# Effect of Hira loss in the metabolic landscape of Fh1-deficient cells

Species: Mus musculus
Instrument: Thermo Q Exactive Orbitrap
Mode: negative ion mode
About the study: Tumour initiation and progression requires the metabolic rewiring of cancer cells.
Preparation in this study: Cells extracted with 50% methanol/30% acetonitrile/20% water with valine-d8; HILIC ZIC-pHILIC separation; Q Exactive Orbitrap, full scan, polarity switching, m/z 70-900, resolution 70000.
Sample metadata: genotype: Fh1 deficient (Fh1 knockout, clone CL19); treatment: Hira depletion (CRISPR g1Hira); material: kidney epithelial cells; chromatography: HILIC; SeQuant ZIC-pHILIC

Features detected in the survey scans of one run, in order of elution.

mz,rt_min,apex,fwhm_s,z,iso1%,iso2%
111.045,10.14,9.5e4,20,-,-,-
281.087,10.14,8.3e4,8,-,-,-
203.093,10.14,7.9e4,23,-,-,-
252.136,10.14,7.9e4,15,-,-,-
310.055,10.14,7.6e4,12,-,-,-
136.992,10.16,7.5e5,31,-,-,-
78.919,10.16,4.3e5,25,-,-,-
189.077,10.16,2.2e5,29,-,-,-
269.104,10.16,2.2e5,29,-,-,-
293.080,10.16,1.8e5,10,-,-,-
102.020,10.16,1.2e5,17,-,-,-
126.056,10.16,1.2e5,31,-,-,-
210.077,10.16,1.2e5,24,-,-,-
127.026,10.16,1.0e5,23,-,-,-
241.109,10.16,9.9e4,16,-,-,-
255.088,10.16,9.8e4,24,-,-,-
79.956,10.16,9.2e4,28,-,-,-
362.104,10.16,9.0e4,27,-,-,-
261.056,10.16,8.8e4,13,-,-,-
166.062,10.16,8.6e4,12,-,-,-
271.083,10.16,7.7e4,24,-,-,-
301.130,10.16,7.7e4,23,-,-,-
165.020,10.18,1.0e6,121,-,-,-
217.049,10.18,6.7e5,5,-,-,-
246.058,10.18,5.1e5,5,-,-,-
201.077,10.18,4.4e5,30,-,-,-
417.181,10.18,2.5e5,9,-,-,-
176.844,10.18,2.5e5,9,-,-,-
242.104,10.18,2.4e5,28,-,-,-
175.061,10.18,2.4e5,21,-,-,-
127.077,10.18,2.3e5,170,-,-,-
219.046,10.18,2.2e5,7,-,-,-
203.057,10.18,2.1e5,57,-,-,-
183.083,10.18,2.0e5,27,-,-,-
211.062,10.18,1.8e5,20,-,-,-
136.863,10.18,1.8e5,9,-,-,-
254.104,10.18,1.7e5,31,-,-,-
217.072,10.18,1.4e5,86,-,-,-
180.841,10.18,1.2e5,15,-,-,-
170.102,10.18,1.2e5,22,-,-,-
194.119,10.18,1.2e5,30,-,-,-
126.905,10.18,1.1e5,31,-,-,-
186.077,10.18,1.0e5,16,-,-,-
197.082,10.18,9.3e4,10,-,-,-
327.109,10.18,8.6e4,22,-,-,-
233.925,10.18,8.6e4,17,-,-,-
168.059,10.18,7.6e4,35,-,-,-
84.009,10.20,6.7e5,45,-,-,-
286.115,10.20,5.9e5,10,-,-,-
279.998,10.20,5.7e5,12,-,-,-
187.061,10.20,5.6e5,140,1,11,-
232.925,10.20,4.8e5,17,-,-,-
265.149,10.20,4.5e5,22,-,-,-
227.093,10.20,3.6e5,29,-,-,-
116.929,10.20,3.1e5,27,-,-,-
321.131,10.20,3.0e5,9,-,-,-
310.130,10.20,2.9e5,24,-,-,-
225.077,10.20,2.0e5,32,-,-,-
135.030,10.20,1.8e5,28,-,-,-
226.109,10.20,1.8e5,25,-,-,-
181.062,10.20,1.6e5,36,-,-,-
209.935,10.20,1.5e5,12,-,-,-
259.990,10.20,1.4e5,9,-,-,-
174.947,10.20,1.3e5,54,-,-,-
461.161,10.20,1.3e5,29,-,-,-
245.104,10.20,1.2e5,23,-,-,-
264.109,10.20,1.2e5,9,-,-,-
293.104,10.20,1.2e5,10,-,-,-
188.093,10.20,1.0e5,27,-,-,-
270.099,10.20,9.0e4,27,-,-,-
239.130,10.20,8.6e4,21,-,-,-
272.115,10.20,8.3e4,27,-,-,-
140.987,10.20,8.2e4,16,-,-,-
198.078,10.20,7.7e4,27,-,-,-
217.064,10.22,8.2e5,7,-,-,-
279.000,10.22,7.5e5,12,1,25,-
355.979,10.22,6.8e5,12,1,18,-
293.177,10.22,6.5e5,32,-,-,-
182.013,10.22,5.4e5,10,-,-,-
315.124,10.22,5.2e5,9,-,-,-
309.110,10.22,4.5e5,10,1,19,-
294.101,10.22,3.6e5,9,-,-,-
285.987,10.22,2.9e5,10,-,-,-
337.968,10.22,2.7e5,12,-,-,-
164.002,10.22,2.5e5,9,-,-,-
134.865,10.22,2.3e5,22,-,-,-
216.068,10.22,2.2e5,8,-,-,-
172.993,10.22,1.9e5,30,-,-,-
115.921,10.22,1.9e5,12,-,-,-
386.183,10.22,1.6e5,29,-,-,-
209.078,10.22,1.6e5,6,-,-,-
251.035,10.22,1.5e5,8,-,-,-
446.152,10.22,1.4e5,9,-,-,-
486.247,10.22,1.4e5,9,-,-,-
202.073,10.22,1.3e5,29,-,-,-
145.992,10.22,1.1e5,9,-,-,-
277.051,10.22,9.9e4,22,-,-,-
202.013,10.22,9.8e4,7,-,-,-
200.024,10.22,9.6e4,6,-,-,-
333.060,10.22,9.2e4,14,-,-,-
